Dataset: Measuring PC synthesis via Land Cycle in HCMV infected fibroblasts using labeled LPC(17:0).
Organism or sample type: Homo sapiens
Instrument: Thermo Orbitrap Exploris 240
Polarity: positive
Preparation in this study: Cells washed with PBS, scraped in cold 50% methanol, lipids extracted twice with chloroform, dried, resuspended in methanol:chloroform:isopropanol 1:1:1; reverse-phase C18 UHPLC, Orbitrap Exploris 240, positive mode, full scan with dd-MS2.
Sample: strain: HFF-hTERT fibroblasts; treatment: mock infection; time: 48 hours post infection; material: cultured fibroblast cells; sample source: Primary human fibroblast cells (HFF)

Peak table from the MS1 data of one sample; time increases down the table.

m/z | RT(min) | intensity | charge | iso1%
1106.7558 | 7.35 | 5.7e5 | - | -
1498.0838 | 7.35 | 5.2e5 | - | -
1481.1351 | 7.35 | 4.7e5 | 1 | 56
1482.0521 | 7.35 | 4.6e5 | 1 | 95
484.2692 | 7.35 | 4.3e5 | - | -
763.5312 | 7.35 | 4.2e5 | - | -
1476.0986 | 7.35 | 4.1e5 | - | -
502.2926 | 7.35 | 3.2e5 | - | -
413.2661 | 7.35 | 3.1e5 | - | -
1520.0904 | 7.36 | 3.8e5 | - | -
1511.0864 | 7.36 | 3.6e5 | - | -
831.6584 | 7.36 | 3.5e5 | - | -
789.5494 | 7.36 | 3.1e5 | - | -
1464.0991 | 7.37 | 4.6e5 | 1 | 100
579.4018 | 7.37 | 4.0e5 | - | -
1507.0656 | 7.38 | 2.9e5 | - | -
1506.1443 | 7.39 | 6.0e5 | 1 | 141
541.4459 | 7.39 | 5.5e5 | - | -
841.5744 | 7.39 | 4.9e5 | - | -
1521.0949 | 7.39 | 4.6e5 | - | -
810.5416 | 7.39 | 4.2e5 | - | -
611.1843 | 7.39 | 3.4e5 | - | -
862.5550 | 7.40 | 5.4e5 | 1 | 70
828.5758 | 7.40 | 3.8e5 | - | -
817.5753 | 7.40 | 3.6e5 | - | -
807.6372 | 7.40 | 3.4e5 | - | -
847.6018 | 7.41 | 3.9e5 | - | -
418.2588 | 7.42 | 4.1e5 | - | -
582.5535 | 7.43 | 3.8e5 | - | -
935.6416 | 7.43 | 3.3e5 | - | -
755.6045 | 7.44 | 5.1e5 | - | -
851.5598 | 7.44 | 4.8e5 | - | -
1514.1163 | 7.44 | 4.1e5 | - | -
1132.7701 | 7.46 | 6.3e5 | 1 | 77
1509.0895 | 7.46 | 5.7e5 | - | -
1320.0790 | 7.46 | 5.0e5 | - | -
1490.1178 | 7.46 | 4.1e5 | 1 | 131
780.5881 | 7.46 | 3.4e5 | - | -
1485.1073 | 7.48 | 5.8e5 | - | -
1460.0632 | 7.48 | 4.1e5 | - | -
